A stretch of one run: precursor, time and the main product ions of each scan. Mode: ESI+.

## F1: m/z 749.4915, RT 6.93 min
[89.0634, 4%]
[102.0713, 2%]
[121.0700, 3%]
[124.0866, 1%]
[133.0918, 10%]
[134.0949, 1%]
[144.0842, 3%]
[146.1009, 1%]
[147.0871, 1%]
[149.1034, 1%]
[155.1067, 1%]
[165.0992, 2%]
[166.0994, 3%]
[175.1065, 1%]
[177.1215, 6%]
[188.1130, 2%]
[199.1348, 1%]
[210.1276, 1%]
[221.1503, 2%]
[232.1413, 1%]
[247.2187, 6%]
[248.2215, 1%]
[291.2471, 5%]
[292.2489, 1%]
[363.1976, 1%]
[407.2256, 2%]
[451.2523, 2%]
[452.2563, 1%]
[495.2833, 2%]
[496.2862, 1%]
[539.3089, 1%]
[746.4745, 9%]
[746.9784, 8%]
[747.4860, 4%]
[747.9841, 2%]
[749.4838, 100%]

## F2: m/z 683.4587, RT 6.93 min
[87.0473, 5%]
[89.0633, 29%]
[102.0726, 12%]
[121.0708, 21%]
[124.0865, 16%]
[131.0764, 5%]
[133.0918, 80%]
[144.0838, 18%]
[146.1011, 11%]
[147.0879, 13%]
[149.1030, 7%]
[155.1071, 15%]
[165.0994, 18%]
[166.0987, 14%]
[177.1213, 36%]
[188.1132, 10%]
[210.1277, 7%]
[221.1500, 10%]
[247.2179, 49%]
[248.2228, 11%]
[273.2345, 5%]
[291.2467, 33%]
[292.2515, 6%]
[337.1236, 8%]
[338.1266, 8%]
[363.1936, 7%]
[365.1551, 26%]
[366.1573, 25%]
[367.1644, 6%]
[407.2253, 15%]
[451.2534, 18%]
[495.2807, 11%]
[680.4318, 100%]
[680.9336, 65%]
[681.4368, 38%]
[681.9377, 13%]

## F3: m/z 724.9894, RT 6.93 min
[85.1046, 6%]
[87.0482, 8%]
[89.0632, 41%]
[102.0720, 10%]
[121.0705, 29%]
[124.0870, 18%]
[131.0769, 10%]
[133.0915, 100%]
[134.0962, 8%]
[144.0837, 28%]
[146.1002, 12%]
[147.0878, 11%]
[149.1044, 11%]
[155.1088, 7%]
[165.0985, 19%]
[166.0983, 24%]
[175.1070, 10%]
[177.1214, 51%]
[188.1140, 18%]
[199.1352, 7%]
[210.1276, 10%]
[221.1496, 17%]
[247.2183, 72%]
[248.2216, 11%]
[291.2465, 53%]
[292.2476, 9%]
[363.1952, 8%]
[365.1548, 38%]
[366.1573, 8%]
[407.2229, 20%]
[451.2531, 22%]
[495.2811, 16%]
[539.3094, 7%]

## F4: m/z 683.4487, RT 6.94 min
[80.0575, 1%]
[87.0484, 1%]
[89.0634, 4%]
[102.0718, 2%]
[121.0706, 2%]
[124.0864, 2%]
[131.0767, 1%]
[133.0925, 8%]
[144.0840, 2%]
[146.1017, 1%]
[147.0873, 1%]
[149.1010, 1%]
[155.1084, 1%]
[165.0994, 2%]
[166.0998, 2%]
[177.1217, 3%]
[188.1143, 1%]
[221.1520, 1%]
[247.2193, 5%]
[248.2228, 1%]
[291.2476, 4%]
[292.2513, 1%]
[337.1227, 1%]
[338.1259, 1%]
[363.1971, 1%]
[365.1554, 3%]
[366.1584, 3%]
[367.1637, 1%]
[407.2254, 2%]
[451.2551, 2%]
[495.2800, 1%]
[680.4329, 9%]
[680.9368, 7%]
[681.4401, 4%]
[681.9398, 1%]
[683.4427, 100%]

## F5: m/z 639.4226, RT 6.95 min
[85.1044, 1%]
[87.0479, 1%]
[89.0637, 3%]
[102.0727, 1%]
[121.0703, 3%]
[124.0865, 1%]
[131.0768, 1%]
[133.0926, 7%]
[144.0837, 2%]
[146.1012, 1%]
[147.0883, 1%]
[149.1034, 1%]
[155.1063, 1%]
[165.0998, 2%]
[166.0978, 1%]
[177.1213, 3%]
[188.1112, 1%]
[210.1288, 1%]
[221.1504, 1%]
[247.2195, 5%]
[248.2217, 1%]
[291.2479, 3%]
[292.2480, 1%]
[363.1977, 1%]
[407.2260, 2%]
[451.2544, 2%]
[452.2587, 1%]
[495.2836, 2%]
[636.4054, 11%]
[636.9078, 8%]
[637.4078, 4%]
[637.9103, 1%]
[639.4149, 100%]

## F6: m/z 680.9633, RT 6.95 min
[87.0478, 3%]
[89.0636, 13%]
[102.0716, 6%]
[121.0706, 11%]
[124.0866, 5%]
[131.0790, 3%]
[133.0922, 33%]
[144.0834, 9%]
[146.1019, 3%]
[147.0896, 6%]
[155.1075, 4%]
[165.0999, 7%]
[166.0991, 10%]
[175.1049, 3%]
[177.1212, 18%]
[188.1116, 6%]
[221.1520, 5%]
[247.2182, 23%]
[248.2239, 4%]
[291.2473, 19%]
[292.2465, 3%]
[337.1233, 35%]
[338.1249, 7%]
[363.1976, 3%]
[365.1559, 100%]
[366.1590, 21%]
[367.1629, 3%]
[407.2251, 7%]
[408.2274, 3%]
[451.2553, 10%]
[495.2814, 8%]

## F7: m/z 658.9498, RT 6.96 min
[87.0477, 9%]
[89.0636, 53%]
[102.0713, 19%]
[121.0709, 43%]
[124.0870, 18%]
[133.0924, 100%]
[135.0874, 9%]
[144.0846, 42%]
[147.0876, 22%]
[149.1040, 8%]
[155.1074, 17%]
[165.0994, 26%]
[166.0993, 26%]
[177.1209, 46%]
[188.1123, 15%]
[221.1507, 15%]
[232.1443, 9%]
[247.2193, 84%]
[248.2236, 13%]
[291.2475, 58%]
[363.1984, 10%]
[365.1538, 14%]
[407.2260, 27%]
[451.2539, 31%]
[495.2823, 26%]
[539.3112, 9%]
[657.3968, 8%]

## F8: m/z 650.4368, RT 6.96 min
[85.1045, 14%]
[87.0473, 11%]
[89.0627, 45%]
[121.0706, 37%]
[133.0923, 91%]
[144.0850, 43%]
[147.0893, 26%]
[149.1018, 14%]
[165.0998, 25%]
[166.0994, 23%]
[177.1218, 55%]
[184.0817, 15%]
[188.1135, 19%]
[221.1525, 15%]
[247.2185, 78%]
[248.2225, 16%]
[291.2468, 57%]
[337.1231, 100%]
[338.1250, 17%]
[363.1980, 26%]
[407.2247, 42%]
[408.2283, 13%]
[451.2557, 58%]
[452.2586, 16%]
[495.2820, 36%]
[496.2819, 11%]
[539.3121, 15%]
[617.3954, 13%]
[617.9030, 12%]
[625.3863, 29%]
[625.8857, 19%]
[647.3992, 32%]
[647.9007, 24%]
[648.4054, 15%]

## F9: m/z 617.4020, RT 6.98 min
[80.0577, 1%]
[89.0629, 3%]
[102.0713, 1%]
[121.0703, 3%]
[124.0861, 1%]
[133.0918, 6%]
[135.0865, 1%]
[144.0839, 2%]
[146.1015, 1%]
[147.0863, 1%]
[149.1041, 1%]
[155.1055, 1%]
[165.0990, 1%]
[166.0984, 1%]
[177.1211, 3%]
[188.1139, 1%]
[221.1488, 1%]
[247.2178, 4%]
[248.2210, 1%]
[291.2459, 3%]
[363.2016, 1%]
[407.2247, 2%]
[451.2528, 2%]
[476.0146, 1%]
[478.0116, 1%]
[495.2790, 2%]
[540.0312, 2%]
[558.0406, 1%]
[614.3886, 12%]
[614.8903, 7%]
[615.3915, 4%]
[615.8932, 1%]
[617.3979, 100%]

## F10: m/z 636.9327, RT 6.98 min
[85.1041, 8%]
[87.0466, 8%]
[89.0633, 53%]
[102.0717, 15%]
[121.0693, 39%]
[124.0858, 15%]
[133.0921, 100%]
[144.0830, 27%]
[146.0986, 9%]
[147.0875, 18%]
[149.1042, 10%]
[155.1051, 10%]
[165.0994, 14%]
[166.0991, 31%]
[177.1211, 41%]
[188.1127, 15%]
[209.1263, 8%]
[221.1501, 14%]
[247.2187, 67%]
[248.2213, 10%]
[291.2454, 43%]
[363.1927, 12%]
[407.2243, 25%]
[451.2522, 24%]
[495.2811, 22%]

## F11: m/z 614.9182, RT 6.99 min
[80.0572, 8%]
[89.0627, 59%]
[102.0718, 21%]
[121.0700, 43%]
[124.0858, 15%]
[133.0917, 100%]
[144.0830, 36%]
[147.0875, 20%]
[149.1028, 15%]
[155.1050, 9%]
[163.1198, 10%]
[165.0982, 15%]
[166.0992, 21%]
[175.1063, 10%]
[177.1206, 49%]
[188.1100, 14%]
[210.1281, 9%]
[221.1500, 11%]
[247.2185, 80%]
[248.2209, 15%]
[291.2458, 50%]
[292.2502, 11%]
[363.1949, 9%]
[407.2230, 31%]
[451.2500, 30%]
[452.2546, 10%]
[495.2807, 20%]
[539.3113, 10%]
[574.3429, 9%]
[613.3689, 10%]

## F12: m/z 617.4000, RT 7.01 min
[89.0625, 3%]
[102.0710, 1%]
[121.0699, 4%]
[124.0850, 1%]
[133.0912, 6%]
[135.0855, 1%]
[144.0831, 2%]
[147.0863, 1%]
[149.1029, 1%]
[155.1051, 1%]
[165.0989, 1%]
[166.0971, 1%]
[177.1205, 3%]
[188.1129, 1%]
[247.2172, 4%]
[248.2228, 1%]
[291.2455, 2%]
[331.9676, 1%]
[363.1940, 1%]
[393.9908, 1%]
[407.2210, 2%]
[408.2273, 1%]
[451.2513, 2%]
[452.2582, 1%]
[456.0113, 1%]
[476.0148, 1%]
[478.0108, 2%]
[495.2805, 1%]
[540.0300, 3%]
[558.0341, 1%]
[614.3869, 10%]
[614.7190, 1%]
[614.8873, 7%]
[615.3907, 4%]
[615.8906, 1%]
[617.3969, 100%]

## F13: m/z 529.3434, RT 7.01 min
[80.0569, 1%]
[87.0479, 1%]
[89.0624, 5%]
[93.0732, 1%]
[102.0703, 2%]
[121.0700, 8%]
[124.0840, 1%]
[133.0918, 7%]
[135.0877, 1%]
[144.0830, 2%]
[147.0863, 2%]
[163.1192, 1%]
[165.0960, 1%]
[177.1215, 3%]
[221.1512, 1%]
[233.0833, 2%]
[247.2175, 6%]
[248.2218, 1%]
[251.0920, 2%]
[277.1096, 1%]
[291.2459, 3%]
[363.1925, 1%]
[407.2238, 2%]
[451.2505, 3%]
[495.2760, 2%]
[504.3173, 1%]
[526.3334, 13%]
[526.8342, 9%]
[527.3366, 5%]
[527.8406, 2%]
[529.3408, 100%]

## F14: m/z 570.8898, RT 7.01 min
[89.0630, 18%]
[102.0733, 8%]
[121.0704, 21%]
[124.0852, 5%]
[133.0915, 41%]
[144.0834, 7%]
[147.0874, 11%]
[149.1031, 7%]
[155.1047, 6%]
[165.0992, 8%]
[166.0993, 9%]
[177.1206, 16%]
[221.1494, 5%]
[247.2163, 27%]
[291.2460, 16%]
[347.1290, 14%]
[348.1304, 13%]
[363.1952, 5%]
[365.1539, 5%]
[407.2239, 13%]
[445.2015, 8%]
[446.2069, 12%]
[451.2483, 17%]
[495.2809, 8%]
[567.2441, 25%]
[568.2488, 100%]
[569.2531, 27%]
[569.3426, 6%]

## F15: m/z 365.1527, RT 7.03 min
[95.0895, 4%]
[105.0378, 10%]
[243.1093, 5%]
[365.1533, 100%]

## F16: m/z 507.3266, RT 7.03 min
[89.0627, 2%]
[93.0741, 1%]
[102.0729, 2%]
[121.0695, 7%]
[124.0870, 2%]
[133.0914, 5%]
[135.0872, 2%]
[149.0665, 3%]
[149.1047, 2%]
[163.1193, 2%]
[177.1227, 3%]
[207.0635, 3%]
[218.1078, 2%]
[233.0854, 1%]
[247.2162, 5%]
[251.0944, 2%]
[363.1931, 2%]
[407.2208, 2%]
[451.2543, 3%]
[463.2690, 2%]
[481.2841, 1%]
[495.2670, 2%]
[504.3181, 16%]
[504.8196, 17%]
[505.3137, 22%]
[507.3265, 100%]

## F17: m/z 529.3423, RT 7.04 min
[89.0626, 4%]
[102.0720, 1%]
[121.0696, 6%]
[124.0866, 1%]
[133.0906, 6%]
[135.0861, 1%]
[144.0808, 3%]
[147.0887, 2%]
[149.1039, 2%]
[163.1181, 1%]
[165.0992, 1%]
[166.0976, 1%]
[177.1202, 3%]
[247.2187, 7%]
[248.2209, 2%]
[291.2469, 2%]
[363.1918, 2%]
[407.2211, 3%]
[451.2489, 2%]
[495.2788, 3%]
[526.3302, 15%]
[526.6682, 1%]
[526.8328, 9%]
[527.3324, 6%]
[527.8354, 1%]
[529.3398, 100%]

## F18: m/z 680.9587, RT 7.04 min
[87.0471, 2%]
[89.0633, 10%]
[102.0719, 3%]
[121.0684, 6%]
[124.0848, 3%]
[133.0913, 23%]
[135.0850, 2%]
[144.0825, 8%]
[147.0860, 3%]
[155.1053, 3%]
[163.1203, 3%]
[165.0983, 4%]
[166.0970, 5%]
[175.1042, 2%]
[177.1188, 12%]
[184.0796, 2%]
[188.1106, 4%]
[210.1282, 3%]
[221.1454, 3%]
[247.2170, 17%]
[248.2208, 2%]
[291.2451, 13%]
[292.2467, 3%]
[337.1200, 44%]
[338.1236, 11%]
[353.2143, 2%]
[363.1947, 2%]
[365.1525, 100%]
[366.1559, 22%]
[367.1585, 4%]
[407.2227, 7%]
[451.2483, 6%]
[452.2555, 2%]
[495.2765, 6%]
[677.4734, 4%]
[678.4740, 4%]

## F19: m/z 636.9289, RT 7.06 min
[89.0627, 46%]
[102.0710, 11%]
[121.0703, 38%]
[124.0848, 15%]
[133.0914, 100%]
[135.0870, 11%]
[144.0835, 42%]
[147.0869, 17%]
[149.1016, 14%]
[165.0969, 19%]
[166.0980, 37%]
[177.1209, 51%]
[184.0819, 23%]
[188.1118, 13%]
[210.1288, 15%]
[221.1481, 16%]
[247.2167, 78%]
[248.2192, 13%]
[273.2335, 11%]
[291.2452, 57%]
[292.2466, 14%]
[337.1196, 66%]
[338.1213, 28%]
[407.2197, 32%]
[451.2492, 23%]
[495.2773, 24%]
[633.4445, 28%]
[634.4531, 16%]

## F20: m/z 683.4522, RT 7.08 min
[89.0616, 1%]
[121.0688, 1%]
[124.0869, 1%]
[133.0901, 3%]
[144.0810, 1%]
[149.1017, 1%]
[166.0954, 1%]
[177.1197, 1%]
[247.2160, 2%]
[291.2439, 1%]
[337.1175, 2%]
[338.1213, 3%]
[365.1502, 6%]
[366.1533, 6%]
[367.1541, 1%]
[407.2216, 1%]
[451.2447, 1%]
[495.2771, 1%]
[680.4229, 3%]
[680.9270, 2%]
[681.4318, 1%]
[681.9352, 1%]
[683.4518, 100%]

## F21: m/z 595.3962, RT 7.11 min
[89.0629, 1%]
[121.0686, 1%]
[124.0843, 1%]
[133.0899, 2%]
[144.0810, 1%]
[147.0850, 1%]
[149.0666, 1%]
[163.0821, 1%]
[166.0952, 1%]
[177.1190, 1%]
[247.2178, 1%]
[291.2438, 1%]
[407.2206, 1%]
[451.2444, 1%]
[495.2711, 1%]
[509.2915, 1%]
[592.3710, 3%]
[592.8712, 3%]
[593.3742, 2%]
[595.3995, 100%]

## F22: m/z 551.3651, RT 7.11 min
[89.0616, 1%]
[121.0705, 2%]
[124.0842, 1%]
[133.0906, 2%]
[147.0838, 1%]
[165.0969, 1%]
[177.1180, 1%]
[199.0990, 1%]
[247.2150, 1%]
[287.1583, 1%]
[291.2433, 1%]
[407.2229, 1%]
[451.2467, 1%]
[465.2646, 1%]
[548.3404, 3%]
[548.8419, 3%]
[549.3439, 1%]
[551.3715, 100%]

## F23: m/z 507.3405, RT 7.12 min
[89.0616, 1%]
[121.0690, 1%]
[133.0890, 1%]
[142.0636, 1%]
[149.0627, 1%]
[149.1030, 1%]
[171.0678, 1%]
[177.1152, 1%]
[230.1217, 1%]
[243.1281, 1%]
[247.2155, 1%]
[277.1077, 1%]
[381.2050, 1%]
[421.2357, 2%]
[451.2503, 1%]
[495.2767, 1%]
[504.3124, 3%]
[504.8117, 3%]
[505.3116, 1%]
[507.3466, 100%]

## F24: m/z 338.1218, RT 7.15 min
[207.0396, 31%]
[251.0942, 58%]
[259.0970, 29%]
[338.1242, 100%]

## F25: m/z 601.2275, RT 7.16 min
[89.0626, 1%]
[105.0382, 1%]
[121.0682, 1%]
[133.0898, 2%]
[149.0660, 1%]
[163.0795, 1%]
[177.1193, 1%]
[233.0879, 22%]
[234.0895, 2%]
[261.1204, 2%]
[365.1487, 3%]
[366.1537, 1%]
[381.1094, 28%]
[382.1129, 5%]
[383.1162, 1%]
[409.1454, 1%]
[421.1429, 1%]
[479.1860, 6%]
[480.1894, 2%]
[598.4124, 1%]
[599.3846, 1%]
[601.2277, 100%]

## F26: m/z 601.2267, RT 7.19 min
[89.0622, 1%]
[121.0679, 1%]
[133.0919, 1%]
[149.0640, 1%]
[163.0824, 1%]
[233.0875, 18%]
[234.0911, 2%]
[261.1200, 2%]
[365.1504, 2%]
[381.1088, 20%]
[382.1125, 4%]
[383.1146, 1%]
[409.1412, 1%]
[421.1421, 1%]
[479.1857, 14%]
[480.1904, 4%]
[481.1920, 1%]
[599.3792, 1%]
[601.2263, 100%]

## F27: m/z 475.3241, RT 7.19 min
[85.1014, 2%]
[89.0642, 2%]
[121.0698, 2%]
[124.0889, 2%]
[133.0932, 5%]
[177.1197, 4%]
[251.0950, 3%]
[318.2180, 2%]
[321.1376, 2%]
[375.2117, 2%]
[377.2246, 2%]
[433.2135, 4%]
[450.1832, 3%]
[450.3008, 3%]
[451.2271, 3%]
[472.3123, 23%]
[472.8181, 15%]
[473.3636, 56%]
[475.3239, 100%]

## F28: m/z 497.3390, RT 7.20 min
[71.0895, 1%]
[89.0617, 3%]
[121.0706, 1%]
[133.0910, 4%]
[135.0869, 1%]
[149.0653, 1%]
[165.0993, 2%]
[177.1197, 3%]
[205.0874, 1%]
[207.0586, 1%]
[240.1239, 2%]
[251.0888, 2%]
[289.1712, 2%]
[333.1957, 2%]
[415.1971, 1%]
[433.2075, 4%]
[451.2304, 3%]
[481.2889, 1%]
[494.3304, 12%]
[494.8283, 8%]
[495.3365, 6%]
[497.3386, 100%]

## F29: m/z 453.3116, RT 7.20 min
[85.1040, 3%]
[89.0629, 8%]
[133.0905, 7%]
[149.0672, 3%]
[177.1184, 3%]
[205.0550, 5%]
[207.0628, 3%]
[251.0645, 3%]
[251.0882, 5%]
[252.0688, 3%]
[277.1067, 4%]
[428.7849, 3%]
[450.3028, 23%]
[450.8017, 20%]
[451.3041, 7%]
[453.3119, 100%]

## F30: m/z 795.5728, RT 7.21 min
[133.0907, 1%]
[177.1208, 1%]
[792.5013, 1%]
[793.0039, 1%]
[793.5601, 2%]
[793.9987, 1%]
[795.5729, 100%]

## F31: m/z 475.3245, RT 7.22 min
[85.1016, 3%]
[89.0618, 3%]
[113.0629, 1%]
[131.0882, 1%]
[133.0901, 6%]
[143.0784, 1%]
[144.0838, 3%]
[147.1249, 2%]
[163.0370, 2%]
[177.1191, 3%]
[218.1111, 2%]
[251.0930, 2%]
[277.1069, 2%]
[375.2147, 1%]
[405.1773, 2%]
[433.2128, 3%]
[449.1888, 3%]
[450.2827, 2%]
[451.2197, 2%]
[472.3152, 25%]
[472.8169, 18%]
[473.3618, 67%]
[473.8234, 2%]
[475.3229, 100%]

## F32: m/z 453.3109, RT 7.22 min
[89.0613, 8%]
[124.0868, 2%]
[133.0909, 7%]
[177.1196, 4%]
[233.0798, 3%]
[251.0625, 4%]
[251.0889, 4%]
[277.1127, 3%]
[428.2865, 2%]
[428.7876, 2%]
[450.3027, 33%]
[450.8019, 20%]
[451.2992, 5%]
[453.3105, 100%]

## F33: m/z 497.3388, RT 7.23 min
[89.0619, 4%]
[133.0887, 6%]
[144.0819, 2%]
[177.1194, 3%]
[333.1935, 1%]
[340.2360, 2%]
[433.2109, 5%]
[451.2182, 2%]
[494.3290, 13%]
[494.8309, 14%]
[495.3349, 6%]
[497.3380, 100%]

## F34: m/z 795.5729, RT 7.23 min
[793.5007, 1%]
[793.5588, 1%]
[795.5723, 100%]

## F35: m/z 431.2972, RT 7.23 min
[89.0625, 11%]
[124.0839, 5%]
[133.0908, 9%]
[177.1213, 4%]
[207.0626, 4%]
[251.0877, 3%]
[259.0983, 4%]
[271.1386, 3%]
[277.1069, 4%]
[406.7747, 6%]
[428.2875, 46%]
[428.7893, 27%]
[429.2921, 20%]
[429.3335, 100%]
[429.7924, 4%]
[431.2948, 57%]

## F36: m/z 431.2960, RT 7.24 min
[89.0616, 10%]
[121.1051, 4%]
[133.0908, 11%]
[163.0335, 4%]
[181.0453, 5%]
[207.0603, 7%]
[233.0746, 4%]
[240.1171, 4%]
[251.0847, 7%]
[277.1070, 7%]
[406.2717, 4%]
[428.2844, 46%]
[428.7913, 38%]
[429.3328, 100%]
[431.2961, 78%]

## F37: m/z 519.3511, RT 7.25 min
[89.0600, 3%]
[107.0868, 1%]
[131.0735, 1%]
[133.0885, 3%]
[146.0982, 1%]
[177.1181, 2%]
[289.1705, 1%]
[449.1819, 2%]
[451.1782, 1%]
[474.1964, 3%]
[476.1915, 2%]
[494.3249, 2%]
[516.3417, 10%]
[516.3939, 2%]
[516.8417, 7%]
[517.3914, 21%]
[517.8388, 1%]
[519.3503, 100%]

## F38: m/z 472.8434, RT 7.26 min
[85.1019, 33%]
[89.0624, 74%]
[133.0894, 100%]
[144.0803, 43%]
[155.1096, 45%]
[177.1169, 61%]
[193.0529, 31%]
[221.0492, 46%]
[239.0617, 37%]
[251.0868, 37%]
[277.1046, 41%]
[333.2013, 36%]
[411.1444, 32%]
[450.2979, 83%]
[470.3021, 77%]
[471.3129, 50%]

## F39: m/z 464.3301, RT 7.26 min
[85.1079, 19%]
[89.0622, 50%]
[133.0906, 77%]
[142.0633, 19%]
[156.0794, 14%]
[177.1169, 37%]
[199.1015, 16%]
[283.1841, 13%]
[333.2010, 13%]
[337.1644, 18%]
[375.2155, 14%]
[377.2171, 17%]
[415.1983, 27%]
[419.2391, 14%]
[427.3735, 12%]
[433.2118, 100%]
[434.2106, 21%]
[435.1945, 23%]
[451.2160, 52%]
[452.2218, 18%]
[461.3033, 14%]

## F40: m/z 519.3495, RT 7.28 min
[89.0616, 2%]
[97.1051, 1%]
[102.0697, 1%]
[133.0881, 3%]
[144.0840, 1%]
[155.1029, 1%]
[166.0941, 1%]
[177.1170, 4%]
[189.0508, 1%]
[251.0872, 1%]
[261.1256, 1%]
[277.1037, 1%]
[333.1952, 1%]
[377.2216, 1%]
[431.1702, 1%]
[449.1775, 2%]
[451.1791, 1%]
[474.2011, 2%]
[494.3294, 1%]
[516.3403, 11%]
[516.8416, 8%]
[517.3884, 16%]
[519.3482, 100%]

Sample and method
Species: Homo sapiens
Mass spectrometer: maXis
Preparation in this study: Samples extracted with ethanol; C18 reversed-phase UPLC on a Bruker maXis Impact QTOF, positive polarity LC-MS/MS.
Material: skin swab
Method: C18 RP-UPLC maXis Impact positive mode
Clinical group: healthy late preterm infant
Repository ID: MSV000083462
